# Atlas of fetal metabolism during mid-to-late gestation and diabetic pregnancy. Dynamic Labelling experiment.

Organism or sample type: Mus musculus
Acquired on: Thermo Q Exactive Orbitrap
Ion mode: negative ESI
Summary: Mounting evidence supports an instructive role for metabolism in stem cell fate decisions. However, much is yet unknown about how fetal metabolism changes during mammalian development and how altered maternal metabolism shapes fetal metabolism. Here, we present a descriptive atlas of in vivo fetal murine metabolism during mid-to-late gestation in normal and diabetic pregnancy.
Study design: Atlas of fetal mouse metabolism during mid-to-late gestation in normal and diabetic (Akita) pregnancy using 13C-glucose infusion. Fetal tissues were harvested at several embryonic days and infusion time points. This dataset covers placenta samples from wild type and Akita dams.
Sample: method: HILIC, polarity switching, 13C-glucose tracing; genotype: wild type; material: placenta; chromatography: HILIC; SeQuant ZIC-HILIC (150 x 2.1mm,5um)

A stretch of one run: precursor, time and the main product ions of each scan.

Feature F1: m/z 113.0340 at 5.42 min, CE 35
52.936(11%)  68.994(100%)  70.881(12%)  76.968(13%)  85.028(25%)  106.854(15%)  113.034(34%)

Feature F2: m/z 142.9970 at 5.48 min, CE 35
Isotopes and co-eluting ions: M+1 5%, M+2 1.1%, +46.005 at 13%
56.994(44%)  60.022(17%)  71.012(100%)  83.049(45%)  99.080(19%)  101.059(86%)  105.025(19%)  115.002(58%)
118.039(53%)

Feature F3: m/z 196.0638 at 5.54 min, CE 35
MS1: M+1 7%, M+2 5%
57.038(4%)  78.957(13%)  79.956(15%)  124.006(8%)  142.137(4%)  152.037(10%)  160.841(7%)  196.063(100%)

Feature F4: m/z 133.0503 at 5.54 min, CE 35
59.012(100%)  103.002(55%)  133.050(95%)

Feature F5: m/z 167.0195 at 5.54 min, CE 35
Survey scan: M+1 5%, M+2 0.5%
69.008(3%)  79.956(2%)  96.019(9%)  97.003(2%)  124.014(68%)  142.024(2%)  167.020(100%)

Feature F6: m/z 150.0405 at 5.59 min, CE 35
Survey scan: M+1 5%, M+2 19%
61.694(98%)  67.663(100%)  71.156(94%)  74.116(97%)

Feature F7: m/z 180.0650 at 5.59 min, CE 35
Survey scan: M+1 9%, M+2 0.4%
72.008(37%)  74.023(5%)  93.033(24%)  106.041(2%)  107.049(2%)  108.020(2%)  119.049(66%)  134.059(2%)
136.075(3%)  162.054(2%)  163.039(95%)  180.065(100%)

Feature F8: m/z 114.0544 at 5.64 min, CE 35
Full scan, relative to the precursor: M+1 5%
66.033(1%)  86.023(1%)  114.054(100%)

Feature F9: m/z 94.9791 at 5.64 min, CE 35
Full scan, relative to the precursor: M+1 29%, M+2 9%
76.968(100%)  94.979(61%)

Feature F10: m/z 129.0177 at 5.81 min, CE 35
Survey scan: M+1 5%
57.002(16%)  59.984(22%)  65.013(26%)  74.023(63%)  76.875(17%)  87.044(100%)  87.055(80%)

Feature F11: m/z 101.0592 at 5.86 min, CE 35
51.589(46%)  53.308(50%)  56.854(47%)  59.012(100%)  71.282(62%)

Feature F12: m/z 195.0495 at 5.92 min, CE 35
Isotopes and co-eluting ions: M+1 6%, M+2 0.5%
59.012(7%)  71.012(7%)  72.992(7%)  75.007(100%)  85.028(7%)  87.007(13%)  89.023(21%)  99.007(5%)
101.023(2%)  111.007(3%)  129.018(21%)  138.940(2%)  141.018(3%)  159.028(3%)  177.039(27%)  195.049(71%)

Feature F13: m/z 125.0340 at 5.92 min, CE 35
74.007(8%)  81.044(100%)  96.991(27%)  125.034(34%)

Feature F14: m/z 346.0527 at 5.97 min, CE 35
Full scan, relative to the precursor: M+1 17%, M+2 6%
68.934(5%)  87.007(100%)  100.039(71%)  134.045(6%)  166.052(8%)  170.044(6%)

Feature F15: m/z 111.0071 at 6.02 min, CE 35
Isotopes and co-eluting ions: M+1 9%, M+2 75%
57.033(10%)  68.994(100%)  84.021(13%)  85.028(35%)

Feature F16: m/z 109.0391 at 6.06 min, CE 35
50.032(6%)  51.194(6%)  56.792(8%)  64.530(6%)  65.499(7%)  66.837(6%)  68.157(6%)  71.012(18%)
83.012(100%)  95.701(7%)  98.429(8%)

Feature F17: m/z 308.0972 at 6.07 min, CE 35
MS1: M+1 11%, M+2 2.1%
87.007(100%)  98.060(15%)  100.039(2%)  170.044(12%)

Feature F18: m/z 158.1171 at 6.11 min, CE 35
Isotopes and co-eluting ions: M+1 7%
99.044(1%)  128.070(1%)  158.117(100%)

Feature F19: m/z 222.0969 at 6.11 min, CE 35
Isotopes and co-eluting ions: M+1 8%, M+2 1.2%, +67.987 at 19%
57.033(7%)  59.012(8%)  59.984(7%)  60.992(100%)  71.012(10%)  73.028(42%)  83.012(4%)  87.007(7%)
101.023(36%)  101.062(2%)  130.049(11%)  166.053(14%)

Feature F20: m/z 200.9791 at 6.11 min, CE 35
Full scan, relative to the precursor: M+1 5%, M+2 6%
60.992(13%)  71.012(7%)  73.028(8%)  77.014(10%)  83.012(2%)  92.033(2%)  99.044(3%)  101.023(100%)
112.999(4%)  156.989(3%)  183.058(3%)

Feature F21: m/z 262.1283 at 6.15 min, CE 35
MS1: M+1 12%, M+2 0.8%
57.033(4%)  59.012(8%)  71.012(16%)  73.028(11%)  83.012(5%)  101.023(100%)  124.006(36%)  146.081(16%)

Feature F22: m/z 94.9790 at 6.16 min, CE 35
76.968(100%)  94.979(67%)

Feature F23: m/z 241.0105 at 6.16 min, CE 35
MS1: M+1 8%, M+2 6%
57.033(6%)  59.012(3%)  71.012(20%)  72.968(3%)  73.028(13%)  74.966(3%)  83.012(7%)  101.023(100%)
113.000(5%)  132.935(3%)  153.031(6%)

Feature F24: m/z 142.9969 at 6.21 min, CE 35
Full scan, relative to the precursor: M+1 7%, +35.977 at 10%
56.994(100%)  60.992(22%)  71.012(50%)  83.013(10%)  85.959(7%)  87.007(27%)  100.984(21%)  101.059(23%)
115.002(33%)  118.039(30%)

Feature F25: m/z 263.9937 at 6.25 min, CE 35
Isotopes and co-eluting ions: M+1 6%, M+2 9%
79.956(5%)  124.006(100%)

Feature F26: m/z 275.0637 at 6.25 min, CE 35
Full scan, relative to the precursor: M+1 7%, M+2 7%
72.008(22%)  74.023(10%)  84.069(2%)  118.049(100%)  124.006(9%)  150.876(3%)

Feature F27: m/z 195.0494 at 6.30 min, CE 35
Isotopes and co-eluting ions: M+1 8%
59.012(9%)  71.012(8%)  72.992(7%)  75.007(100%)  85.028(5%)  87.007(11%)  89.023(16%)  97.003(3%)
99.007(4%)  101.023(4%)  111.007(3%)  129.018(21%)  141.018(4%)  159.028(3%)  177.039(22%)  195.049(72%)

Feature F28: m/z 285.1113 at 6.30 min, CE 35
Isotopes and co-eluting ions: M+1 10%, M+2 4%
79.956(5%)  124.006(100%)

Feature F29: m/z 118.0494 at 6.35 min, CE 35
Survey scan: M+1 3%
72.008(97%)  74.023(100%)  118.049(41%)

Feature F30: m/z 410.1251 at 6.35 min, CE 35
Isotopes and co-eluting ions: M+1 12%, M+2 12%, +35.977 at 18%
79.956(4%)  124.006(100%)  126.002(5%)
